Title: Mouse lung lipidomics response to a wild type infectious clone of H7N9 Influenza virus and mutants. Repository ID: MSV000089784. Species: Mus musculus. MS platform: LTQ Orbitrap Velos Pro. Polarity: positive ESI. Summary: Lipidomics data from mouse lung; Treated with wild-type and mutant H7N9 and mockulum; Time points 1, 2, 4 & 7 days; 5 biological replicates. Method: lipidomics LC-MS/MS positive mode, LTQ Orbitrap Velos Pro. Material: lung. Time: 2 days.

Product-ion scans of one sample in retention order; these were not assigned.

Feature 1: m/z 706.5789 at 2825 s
- big peaks (> 25 %): 184.0725
- mid-size peaks (5–25 %): 185.0762 186.0770
- small peaks (≤ 5 %): 124.9994

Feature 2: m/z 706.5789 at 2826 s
- big peaks (> 25 %): 184.0362 185.0207
- mid-size peaks (5–25 %): 186.0301 688.6180
- small peaks (≤ 5 %): 186.9928

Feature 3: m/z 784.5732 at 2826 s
- big peaks (> 25 %): 184.0043 184.9769
- mid-size peaks (5–25 %): 725.5498 643.5291 726.5992 724.5813 185.9855 741.5172
- small peaks (≤ 5 %): 766.6504 723.5590 521.3943

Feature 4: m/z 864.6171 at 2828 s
- big peaks (> 25 %): 806.5039 184.0725
- mid-size peaks (5–25 %): 370.1723 588.3383 207.9973 665.5095
- small peaks (≤ 5 %): 222.0123 146.9807 679.5598 237.9878 681.5462 152.0064 237.0613 596.4742 425.1875 91.0540 241.1547 392.9264 106.8443 260.8610 147.1758

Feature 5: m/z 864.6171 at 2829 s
- big peaks (> 25 %): 806.5992 679.6334
- mid-size peaks (5–25 %): 846.6718 805.5836 779.6207 665.6595 804.6528 723.6262
- small peaks (≤ 5 %): 777.6760 610.3159 763.5925 847.5109 184.0683

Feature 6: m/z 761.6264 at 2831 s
- big peaks (> 25 %): 183.9718
- mid-size peaks (5–25 %): 184.9806 743.6693 620.5244 702.5474 718.4523 576.5942 725.8091
- small peaks (≤ 5 %): 744.6602 703.5192 719.5824 590.6620 726.6783 505.2591 578.5842 283.1195 621.5747 523.4009 504.3027 701.8480 619.3450

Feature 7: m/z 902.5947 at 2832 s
- big peaks (> 25 %): 884.6725 604.5892 717.6949 603.6998 843.7240 642.6708 815.6575 844.6226 319.2599
- mid-size peaks (5–25 %): 870.5919 320.0916 885.7325 513.4342 839.9347 842.7104 883.9437 514.4882 740.7162 719.7495 816.5277 725.6412 512.4900

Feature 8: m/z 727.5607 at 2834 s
- big peaks (> 25 %): 668.4864 544.4947
- mid-size peaks (5–25 %): 543.4918 727.5594 667.4833 146.9811 542.4869
- small peaks (≤ 5 %): 522.5103

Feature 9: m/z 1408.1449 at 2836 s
- big peaks (> 25 %): 704.6525 887.7391 705.6364 703.6555 888.7131
- mid-size peaks (5–25 %): 886.6733
- small peaks (≤ 5 %): 718.6547 686.7004 717.7484

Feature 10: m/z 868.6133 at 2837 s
- big peaks (> 25 %): 683.6041 850.6757 611.5714 809.5623 725.5219 258.0536
- mid-size peaks (5–25 %): 767.6077 653.6577 810.5763 808.5994 726.5042 824.6080 783.6517 184.0903 701.6135 836.6256 770.5439 584.1324 727.6313 627.5952 728.6656 849.6799

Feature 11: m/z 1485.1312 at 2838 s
- big peaks (> 25 %): 965.7372 782.6498 703.6443
- mid-size peaks (5–25 %): 796.6761 964.7855
- small peaks (≤ 5 %): 704.6308 717.7388 781.7338 780.7570 906.7581

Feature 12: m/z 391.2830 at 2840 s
- big peaks (> 25 %): 148.9940 279.1127 113.0698
- mid-size peaks (5–25 %): 166.9438 261.0547 373.2876
- small peaks (≤ 5 %): 233.0226 289.2457 346.2901 374.3675

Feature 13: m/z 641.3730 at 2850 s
- big peaks (> 25 %): 355.3163 195.0089 623.3532 624.5447
- mid-size peaks (5–25 %): 577.6306 583.5465 596.4949 578.5457 283.2295 456.3221 582.7263 409.4413 581.5469 560.6137 595.5817 357.2579 341.3871 605.0720 557.3184 438.4855 497.3216 559.6203

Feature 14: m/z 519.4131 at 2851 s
- big peaks (> 25 %): 502.4987 501.4911 474.3645
- mid-size peaks (5–25 %): 500.5638 503.2951 483.5420 459.4675 473.1983 461.4915 475.3340 460.3055
- small peaks (≤ 5 %): 491.3862 281.0455 183.9644 484.5005 415.2885 280.2960 476.3433 341.1537 195.1056 419.4553 504.4287

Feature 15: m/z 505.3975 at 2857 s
- big peaks (> 25 %): 487.4343 460.4300 488.4235
- mid-size peaks (5–25 %): 447.3272 445.1539 416.7383 431.1593 448.7038 496.7194 449.5364 442.3709 441.4535 459.5037 461.4518 417.4268 429.4751 401.0060 433.4307 327.1904 365.2935 451.4734 375.3996

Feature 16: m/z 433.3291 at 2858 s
- big peaks (> 25 %): 98.9839 149.0226
- mid-size peaks (5–25 %): 210.9492 208.9522
- small peaks (≤ 5 %): 238.9989 212.9465

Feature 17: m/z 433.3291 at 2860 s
- big peaks (> 25 %): 289.0448 275.0815 141.0282 127.0901 320.8637 85.1107 293.1326 322.8912 307.1294
- mid-size peaks (5–25 %): 415.4318 148.9180 99.0836 210.7898 414.3652 416.3691 388.3295 238.9442 397.2396
- small peaks (≤ 5 %): 318.9156 370.3298 345.1926 209.0691

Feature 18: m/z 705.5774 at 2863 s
- big peaks (> 25 %): 184.0724 185.0761
- mid-size peaks (5–25 %): 186.0768
- small peaks (≤ 5 %): 124.9993

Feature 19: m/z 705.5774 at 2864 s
- big peaks (> 25 %): 184.0188 185.0322
- mid-size peaks (5–25 %): 687.6293 186.0029

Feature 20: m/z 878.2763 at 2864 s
- big peaks (> 25 %): 184.0722 695.4977
- mid-size peaks (5–25 %): 146.9814 791.4496 305.9783 359.9003 319.3458 373.2659 479.7762 349.2704 779.9280 284.0211 221.9078 167.8255 676.2264 181.7976 152.9269 598.1641 159.9810 228.2810 848.7783

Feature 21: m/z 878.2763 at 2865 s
- big peaks (> 25 %): 819.5283 355.0380 815.1674 860.4504 371.0370 429.0615 503.1543 445.2469 791.5485
- mid-size peaks (5–25 %): 281.0164 267.0157 695.6257 519.1323 818.6500 577.2249 341.0084 693.5862 780.5834 820.6006 297.0771 792.6449 389.1372

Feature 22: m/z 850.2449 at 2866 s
- big peaks (> 25 %): 815.2169 355.0827 512.3270 832.7382 665.6165
- mid-size peaks (5–25 %): 790.7671 503.1140 445.1398 184.1361 429.1671 371.1895 280.9978 832.0425 791.7155 763.6095 787.9224 267.0085 577.1954 789.7321 740.6750 341.1008 762.7670

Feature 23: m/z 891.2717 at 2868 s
- big peaks (> 25 %): 872.7231 873.8403 706.7418 804.6785 805.5206
- mid-size peaks (5–25 %): 833.5474 803.6820 859.4188 831.5729 611.6304 725.8226 806.7151 728.6279 773.3384 646.6879 832.6643 842.0798 705.5708 827.5906 830.6908 856.5676 582.4780

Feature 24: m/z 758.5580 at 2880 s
- big peaks (> 25 %): 184.0172
- mid-size peaks (5–25 %): 185.0124 503.1322 281.0073 185.9889 429.0911
- small peaks (≤ 5 %): 699.5624 740.7025 341.0170 617.5703

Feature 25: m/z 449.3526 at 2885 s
- big peaks (> 25 %): 291.1631 290.1799 141.1349 142.0699 431.3550 289.2245 309.2436 308.2669
- mid-size peaks (5–25 %): 433.1279 143.0979 149.0384 404.2990 307.2484 389.3671 413.4275 432.4002 391.3155 386.3204 403.4009
- small peaks (≤ 5 %): 292.0475 430.3477 310.0432

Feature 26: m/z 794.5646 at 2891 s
- big peaks (> 25 %): 184.0460 751.5361 653.6116
- mid-size peaks (5–25 %): 735.5536 776.6671 577.6393 762.6439 403.4311
- small peaks (≤ 5 %): 731.7887 777.7163 736.6458 752.5472 671.6578 734.7075 609.7162 749.6747 695.5533 759.0417 699.2777

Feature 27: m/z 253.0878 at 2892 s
- big peaks (> 25 %): 211.0284 235.1711 195.1451 217.1526
- mid-size peaks (5–25 %): 193.1576 207.2584 197.1921 169.0614
- small peaks (≤ 5 %): 236.1992 151.1196 125.1120 191.2057 189.1920 179.2087 123.1665 196.1361

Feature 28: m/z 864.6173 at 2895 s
- big peaks (> 25 %): 679.6086 728.6754 806.7262 846.7738 651.6876
- mid-size peaks (5–25 %): 800.9990 540.6459 802.0178 805.6266 563.0666 766.5387 681.5295 184.0924 708.7310 506.4515 832.7910 846.1119 777.6011 669.2311 804.7097
- small peaks (≤ 5 %): 847.7473 680.3989

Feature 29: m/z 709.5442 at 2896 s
- big peaks (> 25 %): 184.0727 185.0763 186.0770
- small peaks (≤ 5 %): 187.0804 124.9994

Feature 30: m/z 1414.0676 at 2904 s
- big peaks (> 25 %): 707.5790 706.5893 708.5774
- mid-size peaks (5–25 %): 721.6012 720.5892 722.6002 1355.1362 890.6191
- small peaks (≤ 5 %): 891.7229 889.6779

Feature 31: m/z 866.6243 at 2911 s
- big peaks (> 25 %): 681.6656 848.7118 807.6725 808.5531
- mid-size peaks (5–25 %): 184.0186 625.7355 806.8774 683.4644 834.6810 583.4895 506.4548 653.6174 795.5184 849.5936 680.7577 582.3380 725.7526 768.5114
- small peaks (≤ 5 %): 728.5286 645.7026 676.5695 682.7227

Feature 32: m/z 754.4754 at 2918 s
- big peaks (> 25 %): 318.1435
- mid-size peaks (5–25 %): 219.1733 184.0724 146.9811
- small peaks (≤ 5 %): 571.4666 549.4847 189.1262 275.1376

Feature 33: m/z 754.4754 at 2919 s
- big peaks (> 25 %): 536.2956 318.0990 695.4969
- small peaks (≤ 5 %): 571.4480 318.7408 537.1820

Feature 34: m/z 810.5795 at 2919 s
- big peaks (> 25 %): 184.0723 185.0760
- mid-size peaks (5–25 %): 186.0768
- small peaks (≤ 5 %): 187.0801 124.9991 207.9969

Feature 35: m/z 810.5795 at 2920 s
- big peaks (> 25 %): 184.0093 728.5583 184.9872 186.0027
- mid-size peaks (5–25 %): 625.5712 669.5919 751.6570 186.9647
- small peaks (≤ 5 %): 611.6562 792.6149 207.9292

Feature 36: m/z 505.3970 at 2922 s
- big peaks (> 25 %): 487.4062 460.2938 488.4794
- mid-size peaks (5–25 %): 283.0304 417.1853 447.2582 446.3829 489.3057 408.2205 442.1661 403.4379 343.0829 266.1430 431.4237 174.0903 496.8027 123.1102 211.9844 281.0095 473.5092 217.2272 163.1699

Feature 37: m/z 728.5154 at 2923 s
- big peaks (> 25 %): 184.0299 671.5360
- mid-size peaks (5–25 %): 670.5559 712.6257 184.9465 547.5168
- small peaks (≤ 5 %): 546.5610

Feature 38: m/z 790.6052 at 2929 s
- big peaks (> 25 %): 605.5837 649.5809
- mid-size peaks (5–25 %): 732.5791 184.0337
- small peaks (≤ 5 %): 772.6204 606.4731

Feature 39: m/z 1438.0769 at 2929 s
- big peaks (> 25 %): 732.5679 706.5863
- mid-size peaks (5–25 %): 746.6045 720.6082 915.6707 889.6926 1379.0604
- small peaks (≤ 5 %): 733.3920

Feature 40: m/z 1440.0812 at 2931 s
- big peaks (> 25 %): 733.6343 707.6381 734.6196 706.6118 732.6193 708.6230
- mid-size peaks (5–25 %): 747.6814 721.6389 1381.2466 748.6654 722.6792 720.5952 746.6478 917.7290 916.6865
- small peaks (≤ 5 %): 890.6738 891.7385 889.7061

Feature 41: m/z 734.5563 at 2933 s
- big peaks (> 25 %): 184.0208
- mid-size peaks (5–25 %): 185.0361 186.0425

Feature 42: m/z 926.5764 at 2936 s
- big peaks (> 25 %): 908.7152 867.5459
- mid-size peaks (5–25 %): 866.5533 610.2887 884.5515 768.6605 479.7215 547.6410 732.7744 510.4256 616.3877 552.4435 798.7010 512.5933 697.4395 668.6017 614.5934 572.2877 671.6038 542.3588 563.2390 763.9401

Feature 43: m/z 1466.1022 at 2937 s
- big peaks (> 25 %): 733.6306 732.6429 734.6013
- mid-size peaks (5–25 %): 747.6406 748.6543 746.6377 1407.2354 916.6919
- small peaks (≤ 5 %): 917.7113 915.7921

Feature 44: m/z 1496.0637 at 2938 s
- big peaks (> 25 %): 749.6741 732.7003 765.7107 733.6865 748.7333 1131.1561 1130.2325 764.7153 1438.1184 763.6925
- mid-size peaks (5–25 %): 747.7285 746.7357 790.5541 1479.0640 791.8220 476.4776 1222.0276 1004.6736 1421.2334 948.8925 789.7487 1001.8530

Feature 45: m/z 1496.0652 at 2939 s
- big peaks (> 25 %): 764.7397 732.6812 748.7642 1129.7841 706.7728 790.7980
- mid-size peaks (5–25 %): 1130.4224 1131.2081 1437.2240 762.9619 946.9791 763.7288 733.7294 803.5918 1436.3832 915.8412 792.7458 973.9760 730.7361 1221.9664 1143.4548 871.7655

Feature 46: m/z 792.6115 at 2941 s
- big peaks (> 25 %): 623.5735 607.6427 734.7017 651.6080
- mid-size peaks (5–25 %): 184.0411 774.6028 733.5624 605.6301 606.6768
- small peaks (≤ 5 %): 609.5427 754.5854 732.6072 624.4613 184.9957 756.6493

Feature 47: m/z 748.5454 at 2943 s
- big peaks (> 25 %): 184.0295 730.6002
- mid-size peaks (5–25 %): 688.5673 689.6108
- small peaks (≤ 5 %): 565.5389 362.1946 492.3570 496.3552

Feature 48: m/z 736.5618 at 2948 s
- big peaks (> 25 %): 184.0723 186.0767 185.0760
- mid-size peaks (5–25 %): 187.0800
- small peaks (≤ 5 %): 124.9992

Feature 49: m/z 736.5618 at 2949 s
- big peaks (> 25 %): 184.0258 186.0417 185.0320
- mid-size peaks (5–25 %): 187.0052 718.6691
- small peaks (≤ 5 %): 677.6283 188.0641

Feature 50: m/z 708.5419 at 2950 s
- big peaks (> 25 %): 184.0725 185.0762
- mid-size peaks (5–25 %): 186.0769
- small peaks (≤ 5 %): 124.9994

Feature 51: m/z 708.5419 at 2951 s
- big peaks (> 25 %): 184.0265 185.0182
- mid-size peaks (5–25 %): 186.0334

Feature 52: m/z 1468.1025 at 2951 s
- big peaks (> 25 %): 184.0725
- mid-size peaks (5–25 %): 185.0762 186.0769
- small peaks (≤ 5 %): 124.9994 734.5576

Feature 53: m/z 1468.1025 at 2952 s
- big peaks (> 25 %): 734.6215 735.6277 733.6512 736.6161 732.6034
- mid-size peaks (5–25 %): 748.6166 749.6876 747.6135 1409.2168 918.6945 917.7548 750.6641
- small peaks (≤ 5 %): 916.7705 746.6757 919.8395 1408.3173

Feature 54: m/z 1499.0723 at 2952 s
- big peaks (> 25 %): 184.0724
- mid-size peaks (5–25 %): 1298.2682 124.9994 185.0762
- small peaks (≤ 5 %): 917.6586 913.0159 227.0861 245.0147 505.0386 1130.9735 106.8447 871.8076 333.1981 495.3818 456.2661 339.3288 186.2396 178.8933 885.4769 161.8910 124.0449 174.0928

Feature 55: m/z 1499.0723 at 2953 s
- big peaks (> 25 %): 766.6217 767.5437 1132.1885 733.7129 1133.1787 749.7929 732.7059 1440.0446
- mid-size peaks (5–25 %): 968.3552 765.6145 750.7103 793.5908 991.8784 1481.1879 665.6166 748.6471 707.7115 1126.4110 755.9110 1453.1151 1439.0149 728.7153

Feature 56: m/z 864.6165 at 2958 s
- big peaks (> 25 %): 679.6444 846.7399 806.5980
- mid-size peaks (5–25 %): 184.1535 805.5989 830.3336 808.7000 847.8979 603.7644 678.7233 804.5665 752.5116 691.4011 819.7720
- small peaks (≤ 5 %): 650.5686 754.6335 801.9298 738.6089 651.7996 526.4156 766.7834 782.7834

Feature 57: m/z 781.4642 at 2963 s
- big peaks (> 25 %): 722.5277 721.4891 183.9946
- mid-size peaks (5–25 %): 763.7030 640.5958 598.5605 597.5435 762.7511 723.4922
- small peaks (≤ 5 %): 184.9996 580.7175 719.6334 639.5503 764.6556 510.5413 745.7167

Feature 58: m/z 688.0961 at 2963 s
- big peaks (> 25 %): 184.0723
- mid-size peaks (5–25 %): 504.5129 628.5027 104.1065 564.4968
- small peaks (≤ 5 %): 185.0761 505.5100 629.5099 361.0244 118.0494 563.4848 505.3529

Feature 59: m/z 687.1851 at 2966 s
- big peaks (> 25 %): 628.5882 432.1872 431.0492 430.1097
- mid-size peaks (5–25 %): 627.5106 183.9674 610.1847 669.5613 355.0730 668.5050 356.0577 562.4739 428.8189 357.1378 563.6476 670.6890 589.5334 343.1609 518.5528 358.1886 643.5612 546.5944

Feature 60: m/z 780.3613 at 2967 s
- big peaks (> 25 %): 721.5487 184.0202
- mid-size peaks (5–25 %): 762.6387 597.5656 720.6138 639.5684
- small peaks (≤ 5 %): 761.6282 719.6448 722.3431 650.5957 625.6718 763.5635 638.7551
